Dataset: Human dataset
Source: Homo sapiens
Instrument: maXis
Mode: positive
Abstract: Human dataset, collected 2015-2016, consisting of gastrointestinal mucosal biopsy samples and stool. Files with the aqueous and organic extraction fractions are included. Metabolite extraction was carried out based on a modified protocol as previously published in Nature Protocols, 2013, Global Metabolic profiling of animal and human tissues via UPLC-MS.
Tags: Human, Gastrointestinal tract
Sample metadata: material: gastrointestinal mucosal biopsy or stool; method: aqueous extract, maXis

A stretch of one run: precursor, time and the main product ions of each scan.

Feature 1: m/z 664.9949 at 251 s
110.070[0.31]
120.080[0.19]
129.102[0.43]
136.076[0.22]
141.102[0.08]
152.057[0.12]
159.095[0.08]
169.130[0.11]
171.076[0.10]
186.120[0.09]
187.111[0.08]
201.123[0.12]
204.103[0.09]
213.087[0.12]
225.102[0.09]
226.153[0.10]
227.069[0.14]
228.134[0.09]
229.145[0.09]
236.141[0.08]
237.124[0.09]
244.091[0.09]
270.150[0.14]
283.135[0.09]
284.129[0.12]
355.151[0.09]
366.172[0.08]
374.160[0.08]
388.219[0.08]
426.232[0.08]
441.232[0.08]
456.253[0.07]
510.235[0.08]
516.175[0.08]
622.028[1.00]
623.028[0.13]

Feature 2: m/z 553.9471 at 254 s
110.071[0.59]
112.047[0.20]
115.048[0.20]
120.080[0.73]
121.086[0.24]
122.069[0.19]
129.101[1.00]
141.098[0.33]
143.114[0.22]
144.063[0.21]
155.081[0.27]
155.116[0.35]
157.057[0.61]
167.115[0.19]
169.129[0.21]
173.091[0.36]
174.094[0.23]
187.105[0.20]
191.112[0.24]
199.110[0.23]
201.122[0.29]
203.067[0.29]
209.101[0.23]
213.085[0.36]
213.157[0.24]
219.117[0.22]
223.152[0.22]
240.138[0.22]
258.173[0.21]
260.088[0.36]
270.105[0.21]
325.213[0.21]
343.168[0.20]
345.177[0.21]
345.226[0.20]
478.226[0.33]

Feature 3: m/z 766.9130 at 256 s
129.101[0.53]
136.077[0.11]
145.098[0.10]
159.089[0.13]
173.088[0.17]
173.128[1.00]
183.149[0.32]
186.086[0.20]
198.083[0.10]
200.137[0.10]
201.121[0.61]
201.146[0.18]
211.110[0.11]
211.141[0.17]
212.102[0.30]
212.145[0.12]
217.079[0.14]
226.082[0.11]
231.125[0.13]
243.107[0.22]
262.105[0.11]
270.144[0.11]
272.161[0.14]
273.164[0.13]
299.132[0.10]
325.187[0.20]
342.178[0.11]
355.201[0.09]
368.158[0.10]
373.204[0.31]
453.248[0.14]
482.771[0.11]
507.322[0.13]
550.289[0.14]
555.248[0.10]
600.350[0.09]

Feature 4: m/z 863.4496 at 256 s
102.054[0.15]
110.073[0.20]
128.106[0.12]
129.104[0.17]
136.079[0.11]
155.080[0.15]
155.113[0.12]
156.074[0.17]
157.135[0.15]
173.127[1.00]
174.132[0.11]
183.147[0.28]
201.122[0.77]
202.126[0.13]
211.146[0.11]
228.133[0.13]
240.137[0.12]
243.105[0.12]
256.128[0.13]
259.086[0.16]
269.125[0.15]
272.159[0.33]
324.151[0.12]
325.187[0.28]
326.187[0.13]
342.181[0.14]
344.111[0.24]
373.207[0.23]
415.140[0.22]
453.247[0.12]
454.244[0.21]
472.167[0.32]
522.262[0.12]
543.201[0.13]
709.427[0.12]
781.390[0.11]

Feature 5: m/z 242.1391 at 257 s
115.058[0.15]
116.066[0.23]
132.085[0.05]
133.093[0.06]
151.036[0.16]
152.038[0.02]
153.036[0.06]
168.063[1.00]
169.067[0.09]
170.060[0.29]

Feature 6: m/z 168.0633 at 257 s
90.038[0.06]
91.057[0.06]
93.062[0.10]
101.925[0.07]
101.980[0.06]
105.072[0.09]
114.078[0.05]
115.033[0.06]
115.058[1.00]
116.065[0.76]
117.065[0.25]
117.904[0.06]
118.067[0.14]
119.070[0.08]
122.967[0.06]
124.091[0.06]
125.018[0.20]
129.115[0.04]
130.072[0.07]
131.074[0.05]
132.083[0.21]
133.027[0.08]
133.089[0.08]
134.099[0.15]
138.013[0.11]
140.960[0.06]
142.026[0.09]
143.068[0.08]
149.021[0.13]
150.017[0.07]
151.028[0.05]
152.032[0.13]
153.036[0.20]
154.030[0.09]
155.035[0.10]
168.063[0.57]

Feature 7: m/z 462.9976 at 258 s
66.094[0.15]
76.967[0.14]
110.075[1.00]
120.085[0.55]
127.090[0.18]
129.106[0.30]
136.078[0.48]
147.078[0.13]
157.062[0.23]
159.100[0.28]
162.110[0.16]
166.066[0.17]
173.137[0.14]
183.161[0.21]
192.109[0.15]
201.128[0.17]
212.125[0.13]
213.101[0.16]
215.113[0.23]
216.111[0.17]
219.117[0.22]
226.162[0.39]
228.145[0.17]
235.127[0.49]
237.134[0.20]
257.149[0.14]
260.212[0.17]
300.218[0.13]
310.123[0.14]
327.732[0.19]
340.202[0.18]
356.203[0.17]
366.188[0.17]
397.687[0.14]
410.260[0.15]
417.150[0.14]

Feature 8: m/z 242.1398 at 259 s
115.058[0.21]
116.066[0.24]
117.066[0.02]
132.085[0.06]
133.093[0.06]
151.036[0.17]
152.037[0.02]
153.036[0.05]
168.064[1.00]
169.066[0.10]
170.061[0.29]

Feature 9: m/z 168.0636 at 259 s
89.039[0.05]
90.051[0.04]
90.909[0.04]
91.076[0.04]
103.054[0.03]
103.970[0.05]
107.909[0.04]
113.125[0.04]
115.018[0.04]
115.057[1.00]
116.065[0.63]
116.986[0.04]
117.066[0.12]
118.067[0.10]
125.021[0.13]
125.041[0.07]
125.943[0.04]
127.017[0.04]
130.070[0.03]
131.076[0.04]
132.084[0.06]
133.092[0.08]
134.093[0.03]
138.013[0.07]
139.036[0.04]
140.031[0.04]
143.068[0.04]
149.022[0.04]
150.024[0.05]
151.035[0.12]
152.032[0.08]
153.039[0.07]
154.024[0.03]
154.044[0.03]
155.045[0.03]
168.063[0.22]

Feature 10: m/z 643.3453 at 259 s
102.057[0.67]
110.073[0.32]
116.074[0.19]
120.084[0.26]
129.107[0.89]
152.061[0.20]
153.107[0.18]
155.087[0.40]
155.124[0.17]
157.105[0.18]
166.092[0.18]
168.119[0.18]
171.152[0.20]
173.096[0.19]
180.125[0.18]
181.100[0.23]
185.099[0.18]
191.084[0.19]
199.080[0.20]
199.109[0.25]
201.128[0.25]
213.097[0.20]
219.104[0.18]
229.108[0.19]
230.156[0.35]
243.102[0.30]
245.085[0.40]
247.080[0.23]
260.152[0.20]
263.148[1.00]
265.129[0.17]
369.191[0.24]
389.209[0.20]
518.025[0.19]
558.267[0.17]
602.047[0.26]

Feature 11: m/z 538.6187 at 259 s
98.063[0.21]
104.057[0.28]
110.077[0.54]
112.091[0.24]
120.085[1.00]
127.093[0.30]
129.073[0.28]
129.106[0.26]
130.069[0.21]
136.080[0.35]
143.122[0.51]
152.061[0.21]
155.086[0.33]
157.098[0.21]
173.134[0.49]
175.125[0.41]
185.099[0.29]
188.087[0.25]
201.127[0.21]
207.122[0.23]
212.111[0.22]
219.121[0.25]
223.168[0.23]
226.169[0.21]
244.175[0.24]
255.154[0.20]
286.182[0.24]
312.140[0.22]
328.167[0.23]
335.147[0.23]
341.141[0.21]
359.158[0.22]
379.235[0.20]
465.739[0.24]
468.336[0.20]
510.303[0.20]

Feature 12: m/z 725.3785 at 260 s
110.069[0.27]
120.080[0.42]
126.054[0.51]
129.103[0.73]
136.076[0.18]
141.102[0.26]
155.116[0.30]
159.087[0.23]
169.097[0.23]
175.118[0.97]
183.113[0.22]
183.149[0.81]
195.085[0.35]
195.113[0.73]
200.138[1.00]
201.119[0.24]
211.144[0.42]
212.140[0.21]
226.116[0.21]
227.101[0.22]
228.133[0.65]
252.134[0.50]
266.107[0.19]
325.185[0.57]
436.226[0.20]
438.271[0.26]
482.907[0.18]
488.251[0.21]
514.584[0.21]
515.926[0.19]
579.289[0.53]
579.625[0.33]
581.295[0.19]
675.326[0.21]
722.853[0.44]
723.344[0.19]

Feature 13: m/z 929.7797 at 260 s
110.069[0.22]
130.068[0.28]
159.090[0.81]
173.092[1.00]
195.080[0.29]
200.102[0.29]
201.086[0.83]
202.118[0.25]
204.102[0.20]
217.081[0.23]
218.112[0.61]
226.120[0.28]
264.155[0.20]
273.131[0.19]
274.105[0.19]
302.097[0.21]
302.131[0.19]
315.142[0.21]
325.126[0.20]
371.175[0.19]
373.135[0.26]
423.209[0.22]
469.216[0.26]
541.223[0.20]
557.180[0.20]
558.269[0.32]
572.186[0.24]
583.544[0.19]
625.268[0.25]
643.699[0.19]
647.242[0.21]
657.286[0.20]
659.826[0.20]
719.954[0.19]
782.620[0.20]
820.419[0.22]

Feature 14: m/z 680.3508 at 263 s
104.052[0.26]
110.070[0.39]
120.082[0.34]
121.081[0.24]
129.101[0.43]
130.084[0.22]
136.073[0.36]
159.089[0.21]
173.127[0.41]
183.147[1.00]
185.096[0.32]
193.097[0.25]
195.111[0.22]
201.086[0.26]
201.122[0.39]
204.103[0.20]
211.144[0.33]
215.135[0.33]
217.078[0.58]
226.151[0.27]
235.119[0.35]
244.131[0.23]
245.075[0.25]
253.129[0.68]
254.153[0.23]
268.138[0.22]
285.129[0.39]
292.130[0.21]
293.111[0.21]
350.131[0.33]
367.203[0.23]
374.205[0.21]
473.314[0.20]
561.276[0.25]
580.796[0.24]
622.023[0.24]

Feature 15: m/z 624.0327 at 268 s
331.953[0.02]
393.970[0.03]
413.975[0.02]
455.986[0.02]
475.992[0.03]
477.988[0.07]
540.006[0.13]
541.006[0.02]
558.015[0.04]
622.029[1.00]
624.032[0.02]

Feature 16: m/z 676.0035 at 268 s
110.071[0.30]
120.081[0.35]
129.066[0.30]
129.101[1.00]
130.064[0.22]
136.075[0.48]
137.075[0.20]
155.080[0.27]
157.063[0.21]
159.091[0.34]
167.084[0.21]
189.090[0.25]
201.121[0.28]
203.063[0.26]
211.110[0.32]
213.083[0.28]
215.138[0.32]
217.079[0.24]
226.084[0.28]
238.128[0.25]
240.136[0.26]
244.161[0.27]
262.102[0.23]
266.122[0.24]
276.168[0.21]
280.139[0.44]
302.135[0.40]
313.142[0.27]
403.213[0.23]
497.758[0.21]
526.783[0.21]
540.335[0.22]
544.248[0.29]
550.764[0.21]
645.828[0.29]
674.365[0.21]

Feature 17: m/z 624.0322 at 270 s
393.969[0.03]
415.972[0.02]
455.987[0.03]
475.993[0.03]
477.987[0.06]
540.005[0.13]
558.015[0.05]
622.029[1.00]
624.032[0.03]

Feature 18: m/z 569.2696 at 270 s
110.070[0.65]
111.074[0.15]
120.079[0.45]
129.100[0.37]
136.074[0.58]
159.083[0.16]
160.079[0.13]
166.059[0.30]
183.110[0.23]
185.087[0.16]
187.106[0.15]
192.105[0.17]
193.094[0.34]
195.086[0.13]
201.120[0.18]
207.122[0.25]
213.087[0.16]
217.129[0.13]
219.113[0.14]
226.156[0.16]
229.116[0.20]
235.118[0.47]
237.122[1.00]
238.127[0.36]
251.093[0.13]
257.135[0.14]
265.118[0.29]
282.118[0.15]
283.139[0.18]
382.180[0.19]
397.684[0.14]
412.183[0.17]
467.717[0.14]
481.218[0.17]
498.220[0.13]
563.258[0.14]

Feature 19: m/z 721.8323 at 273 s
110.071[0.88]
120.079[0.43]
129.101[0.91]
130.103[0.37]
133.059[0.37]
136.075[0.38]
155.113[0.28]
159.072[0.31]
159.091[0.28]
169.059[0.28]
181.099[0.35]
186.087[0.53]
186.118[0.40]
187.071[1.00]
195.113[0.38]
201.117[0.33]
204.095[0.34]
207.111[0.35]
209.101[0.29]
215.100[0.27]
215.139[0.32]
217.079[0.44]
226.147[0.29]
230.075[0.26]
235.116[0.34]
237.130[0.32]
239.155[0.33]
258.105[0.75]
263.106[0.28]
287.140[0.38]
308.175[0.37]
312.154[0.30]
315.163[0.30]
329.180[0.28]
341.180[0.48]
379.195[0.27]

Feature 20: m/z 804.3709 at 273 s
129.106[0.15]
143.082[0.23]
201.123[0.31]
203.065[0.24]
211.140[0.16]
216.133[0.15]
231.061[0.41]
250.120[0.23]
256.137[0.18]
256.164[0.23]
258.108[0.20]
283.128[0.15]
284.195[0.15]
300.152[0.15]
302.103[0.19]
316.151[0.39]
344.144[1.00]
345.147[0.17]
355.245[0.18]
357.164[0.16]
371.166[0.19]
373.138[0.35]
381.162[0.21]
415.181[0.77]
416.183[0.20]
438.181[0.24]
458.218[0.33]
484.271[0.16]
486.218[0.93]
570.252[0.15]
571.301[0.21]
572.304[0.19]
582.240[0.21]
585.275[0.15]
599.297[0.36]
696.283[0.19]

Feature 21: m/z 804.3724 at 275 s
120.080[0.16]
129.101[0.20]
136.073[0.19]
157.130[0.14]
185.125[0.21]
203.064[0.23]
226.117[0.15]
231.059[0.25]
240.134[0.13]
242.105[0.14]
250.123[0.19]
256.164[0.18]
257.164[0.14]
300.150[0.15]
316.151[0.26]
326.158[0.17]
344.143[1.00]
345.147[0.16]
369.181[0.16]
371.190[0.13]
373.133[0.21]
415.181[0.65]
416.180[0.20]
438.183[0.17]
439.184[0.13]
458.227[0.28]
486.213[0.57]
487.218[0.22]
525.215[0.13]
582.229[0.13]
582.274[0.15]
585.282[0.16]
599.301[0.19]
627.263[0.15]
696.277[0.15]
698.363[0.20]

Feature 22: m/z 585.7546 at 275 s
110.071[0.29]
120.080[0.88]
129.102[0.74]
130.106[0.17]
141.063[0.19]
166.086[0.95]
167.089[0.26]
171.114[0.15]
173.131[0.21]
183.150[0.21]
201.121[0.22]
207.115[0.26]
219.112[0.16]
229.114[0.16]
230.075[0.23]
235.107[0.46]
237.116[0.19]
239.112[0.16]
240.132[0.16]
253.118[1.00]
254.118[0.19]
263.104[0.19]
284.098[0.18]
322.182[0.17]
334.141[0.16]
358.132[0.21]
359.138[0.18]
391.159[0.20]
427.189[0.17]
436.218[0.16]
444.215[0.16]
456.147[0.16]
462.214[0.18]
469.156[0.22]
473.157[0.22]
558.012[0.29]

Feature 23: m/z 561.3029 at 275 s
101.068[0.15]
110.071[0.32]
127.086[0.15]
129.103[0.52]
136.074[0.27]
143.116[0.12]
146.058[0.17]
150.060[0.15]
153.100[0.17]
155.083[0.16]
159.090[0.40]
166.058[0.29]
171.111[0.13]
183.112[0.17]
188.069[1.00]
189.076[0.18]
197.124[0.14]
201.120[0.34]
220.109[0.14]
226.154[0.18]
227.103[0.16]
228.133[0.15]
229.122[0.13]
237.135[0.38]
244.164[0.22]
255.131[0.14]
256.162[0.14]
283.173[0.14]
312.150[0.12]
318.174[0.14]
330.158[0.12]
352.199[0.12]
356.136[0.15]
414.669[0.12]
427.163[0.15]
451.260[0.20]

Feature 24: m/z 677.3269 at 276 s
104.053[0.31]
110.069[0.51]
120.080[0.70]
129.102[0.32]
131.080[0.59]
143.117[0.31]
148.060[0.30]
155.085[0.38]
159.081[0.33]
186.080[0.32]
186.125[0.39]
192.074[0.36]
199.106[0.52]
201.122[0.51]
203.139[0.61]
209.103[0.83]
212.100[0.72]
216.099[0.29]
217.082[0.32]
217.134[0.34]
226.151[0.28]
230.110[0.45]
235.114[0.30]
237.120[0.38]
281.120[0.38]
283.140[0.67]
330.128[0.35]
383.671[0.31]
418.204[0.35]
440.692[0.28]
441.191[0.31]
476.200[0.35]
538.226[0.43]
576.263[0.32]
669.262[1.00]
670.266[0.41]

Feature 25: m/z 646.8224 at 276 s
104.054[0.31]
110.069[0.45]
115.086[0.31]
120.079[0.77]
121.082[0.24]
129.102[0.83]
134.052[0.24]
136.071[0.22]
159.093[0.29]
173.127[0.40]
183.113[0.30]
183.146[0.32]
187.139[0.28]
197.128[0.32]
198.130[0.26]
199.113[0.21]
201.086[0.22]
206.099[0.43]
207.110[0.47]
208.091[0.23]
215.136[0.30]
217.083[0.24]
226.151[0.26]
229.113[0.22]
230.147[0.32]
233.176[0.24]
238.121[0.23]
251.119[1.00]
263.138[0.21]
279.115[0.24]
301.109[0.26]
415.232[0.22]
421.212[0.21]
485.202[0.25]
488.276[0.27]
644.002[0.21]

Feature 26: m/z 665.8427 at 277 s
110.071[0.06]
120.082[0.08]
129.101[0.21]
130.108[0.09]
136.077[0.06]
152.055[0.09]
155.079[0.10]
159.084[0.10]
167.117[0.06]
169.095[0.07]
173.128[0.06]
187.105[0.09]
189.084[0.06]
195.114[0.06]
199.107[0.10]
200.141[0.06]
201.124[0.12]
207.109[0.13]
212.101[0.08]
213.088[0.12]
226.152[0.06]
228.182[0.06]
231.094[0.07]
244.162[0.07]
297.183[0.07]
329.140[0.06]
330.179[0.07]
350.160[0.06]
439.225[0.07]
456.208[0.06]
490.278[0.06]
540.009[0.11]
541.269[0.06]
590.317[0.07]
622.028[1.00]
623.026[0.29]

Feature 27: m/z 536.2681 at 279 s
103.052[0.05]
104.050[0.14]
105.066[0.05]
120.078[0.40]
121.081[0.05]
129.099[0.13]
130.061[0.08]
130.082[0.06]
132.077[0.10]
147.108[0.17]
158.092[0.05]
171.108[0.12]
181.092[0.10]
199.102[0.09]
203.110[0.07]
206.094[0.43]
207.106[0.10]
217.127[0.05]
230.144[0.10]
233.159[0.15]
248.154[0.25]
249.156[0.06]
251.115[1.00]
252.117[0.10]
253.111[0.07]
261.153[0.09]
279.109[0.23]
282.138[0.13]
300.147[0.08]
330.172[0.06]
331.185[0.06]
349.198[0.11]
359.183[0.09]
428.241[0.10]
446.250[0.53]
447.252[0.12]

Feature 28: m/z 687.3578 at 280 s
102.074[0.22]
129.098[1.00]
136.072[0.33]
155.079[0.22]
159.089[0.22]
169.096[0.21]
172.105[0.27]
187.104[0.23]
189.085[0.23]
189.118[0.20]
197.124[0.23]
199.103[0.24]
201.114[0.22]
213.114[0.21]
215.133[0.22]
235.103[0.22]
237.115[0.27]
240.127[0.47]
245.133[0.23]
247.103[0.22]
249.116[0.21]
265.207[0.24]
294.175[0.22]
297.154[0.25]
346.161[0.22]
379.693[0.28]
389.195[0.22]
397.184[0.22]
411.203[0.24]
420.222[0.21]
422.234[0.31]
423.716[0.21]
528.263[0.25]
546.256[0.21]
564.265[0.25]
579.783[0.22]

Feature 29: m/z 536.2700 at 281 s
104.050[0.18]
105.067[0.04]
120.078[0.63]
121.081[0.04]
129.099[0.09]
130.062[0.10]
130.082[0.08]
132.077[0.10]
147.108[0.10]
158.092[0.07]
171.108[0.11]
181.092[0.13]
199.103[0.12]
201.118[0.05]
206.094[0.57]
207.104[0.12]
217.129[0.04]
230.144[0.09]
233.159[0.14]
248.154[0.30]
251.115[1.00]
252.118[0.13]
253.111[0.05]
261.152[0.07]
264.127[0.06]
279.109[0.21]
282.138[0.14]
300.147[0.05]
330.172[0.11]
331.186[0.05]
348.182[0.04]
349.198[0.16]
359.183[0.07]
428.240[0.09]
446.251[0.49]
447.253[0.09]

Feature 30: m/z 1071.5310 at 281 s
120.080[0.05]
129.100[0.09]
171.106[0.06]
183.147[0.06]
186.070[0.05]
199.098[0.07]
204.080[0.05]
213.083[0.05]
223.066[0.05]
230.141[0.09]
238.110[0.06]
248.155[0.13]
251.113[0.14]
279.106[0.22]
280.109[0.06]
282.139[0.07]
285.145[0.06]
300.151[0.08]
318.133[0.05]
330.171[0.07]
349.201[0.08]
355.153[0.05]
366.139[0.05]
392.192[0.09]
428.242[0.10]
446.251[0.85]
447.254[0.28]
461.212[0.11]
479.220[0.05]
580.279[0.05]
593.312[0.20]
609.281[0.05]
680.348[0.10]
681.342[0.07]
926.449[0.05]
1071.532[1.00]

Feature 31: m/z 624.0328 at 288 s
393.970[0.04]
415.971[0.02]
455.987[0.03]
475.993[0.03]
477.988[0.06]
540.005[0.12]
558.015[0.05]
622.029[1.00]

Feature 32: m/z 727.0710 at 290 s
110.072[0.17]
120.080[0.24]
129.101[0.60]
130.062[0.19]
130.105[0.20]
136.074[0.26]
143.117[0.28]
159.090[0.31]
159.112[0.16]
166.061[0.33]
167.080[0.17]
173.089[0.20]
186.124[0.27]
187.153[0.17]
199.179[0.19]
200.140[0.20]
209.143[0.20]
213.084[0.30]
216.132[0.17]
226.117[0.17]
227.102[0.16]
235.119[0.18]
237.134[1.00]
238.123[0.21]
240.132[0.56]
251.150[0.22]
258.142[0.18]
274.097[0.16]
280.204[0.19]
350.215[0.33]
356.138[0.17]
382.203[0.17]
391.230[0.17]
497.212[0.18]
516.313[0.20]
638.331[0.20]

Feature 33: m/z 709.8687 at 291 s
102.053[0.40]
110.071[0.58]
120.079[0.77]
127.089[0.19]
129.102[0.73]
136.075[0.24]
155.082[0.20]
159.089[0.51]
164.117[0.18]
166.061[0.56]
169.095[0.15]
186.122[0.23]
187.070[0.32]
201.086[0.57]
201.118[0.19]
209.138[0.23]
212.101[0.24]
214.117[0.39]
217.133[0.16]
220.108[0.22]
233.164[0.71]
235.117[0.28]
237.130[1.00]
240.134[0.17]
244.091[0.41]
245.077[0.19]
261.159[0.44]
265.116[0.30]
270.143[0.21]
350.219[0.19]
356.143[0.18]
397.207[0.21]
451.267[0.19]
497.218[0.16]
585.309[0.15]
655.359[0.17]

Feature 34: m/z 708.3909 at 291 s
110.071[0.76]
120.079[0.47]
129.101[0.64]
132.101[0.20]
136.075[0.30]
141.104[0.18]
159.088[0.26]
166.060[0.28]
186.123[0.43]
187.070[0.39]
187.107[0.21]
187.141[0.22]
201.086[0.32]
201.125[0.31]
207.124[0.18]
209.142[0.26]
212.102[0.47]
216.098[0.17]
220.108[0.33]
233.163[0.58]
237.128[1.00]
238.122[0.32]
244.091[0.35]
254.148[0.25]
258.109[0.19]
261.159[0.35]
265.115[0.29]
283.137[0.18]
300.165[0.17]
350.219[0.31]
352.152[0.18]
451.265[0.27]
484.237[0.17]
497.217[0.20]
596.326[0.16]
638.339[0.17]

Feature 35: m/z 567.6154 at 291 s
110.070[0.73]
120.080[1.00]
121.083[0.24]
129.101[0.77]
136.073[0.40]
151.086[0.28]
159.090[0.36]
166.063[0.27]
175.110[0.20]
178.131[0.22]
181.100[0.36]
183.146[0.20]
185.069[0.24]
186.120[0.18]
187.106[0.38]
199.105[0.30]
201.121[0.19]
203.066[0.19]
211.144[0.21]
215.138[0.21]
217.084[0.19]
223.152[0.22]
226.153[0.35]
230.144[0.20]
235.119[0.35]
245.123[0.23]
268.163[0.20]
374.140[0.19]
382.180[0.19]
400.158[0.37]
401.166[0.23]
446.207[0.23]
497.214[0.23]
498.217[0.19]
523.803[0.20]
527.285[0.20]

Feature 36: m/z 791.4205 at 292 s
110.071[0.15]
129.101[0.67]
130.064[0.11]
145.096[0.10]
157.131[0.10]
159.091[0.42]
166.060[0.51]
171.113[0.10]
173.090[0.10]
175.120[0.12]
183.113[0.11]
186.123[0.21]
199.107[0.17]
201.123[0.12]
209.138[0.40]
220.106[0.35]
223.154[0.10]
227.101[0.16]
237.134[1.00]
238.136[0.14]
240.133[0.12]
251.150[0.25]
345.224[0.12]
350.218[0.39]
351.219[0.10]
356.145[0.14]
372.206[0.10]
380.189[0.15]
412.221[0.09]
416.258[0.19]
451.267[0.17]
602.320[0.13]
642.300[0.09]
659.346[0.59]
660.351[0.22]
758.416[0.14]

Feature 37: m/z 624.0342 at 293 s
331.952[0.02]
393.969[0.03]
413.975[0.03]
455.986[0.02]
475.991[0.03]
477.988[0.06]
540.005[0.13]
541.008[0.02]
558.018[0.04]
622.029[1.00]
624.033[0.02]

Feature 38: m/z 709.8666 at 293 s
101.066[0.16]
110.071[0.71]
111.071[0.17]
120.082[0.45]
129.101[0.92]
136.075[0.24]
157.134[0.21]
159.089[0.25]
166.060[0.19]
167.081[0.27]
184.104[0.17]
185.093[0.16]
187.140[0.23]
193.095[0.16]
201.119[0.23]
212.105[0.33]
213.091[0.25]
227.114[0.21]
229.156[0.20]
235.117[0.26]
237.123[1.00]
238.126[0.27]
258.103[0.18]
265.118[0.44]
266.116[0.22]
269.122[0.19]
283.145[0.31]
284.117[0.18]
286.139[0.26]
329.188[0.18]
380.193[0.18]
397.202[0.18]
413.200[0.19]
469.232[0.18]
538.216[0.24]
690.312[0.19]

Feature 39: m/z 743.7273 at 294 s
129.102[0.39]
130.063[0.12]
131.081[0.34]
159.088[0.35]
173.092[0.16]
175.118[0.17]
183.113[0.19]
186.125[0.24]
201.122[0.21]
213.123[0.16]
214.118[0.15]
215.111[0.11]
232.137[0.12]
245.077[0.17]
254.150[0.25]
258.144[0.38]
272.160[0.22]
286.175[0.12]
300.163[0.12]
313.148[0.24]
315.128[0.15]
341.181[0.26]
344.147[0.12]
345.221[0.25]
359.192[0.24]
385.249[0.11]
412.221[0.19]
413.222[0.12]
416.260[0.25]
428.213[0.20]
430.228[0.20]
543.313[0.15]
586.306[0.12]
602.321[0.20]
659.346[1.00]
660.347[0.36]

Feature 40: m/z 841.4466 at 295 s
110.070[0.30]
129.100[0.29]
136.073[0.14]
155.080[0.16]
159.092[0.28]
166.061[0.45]
173.090[0.15]
199.108[0.12]
209.141[0.26]
214.123[0.12]
217.080[0.23]
220.105[0.40]
226.114[0.12]
229.117[0.32]
232.115[0.11]
237.134[1.00]
238.135[0.16]
251.151[0.14]
272.161[0.12]
283.140[0.14]
314.145[0.14]
345.147[0.12]
350.217[0.57]
352.199[0.14]
356.149[0.15]
372.202[0.14]
451.262[0.24]
452.266[0.11]
484.231[0.12]
546.788[0.17]
597.815[0.13]
656.317[0.11]
682.367[0.12]
682.875[0.16]
738.909[0.14]
739.897[0.12]
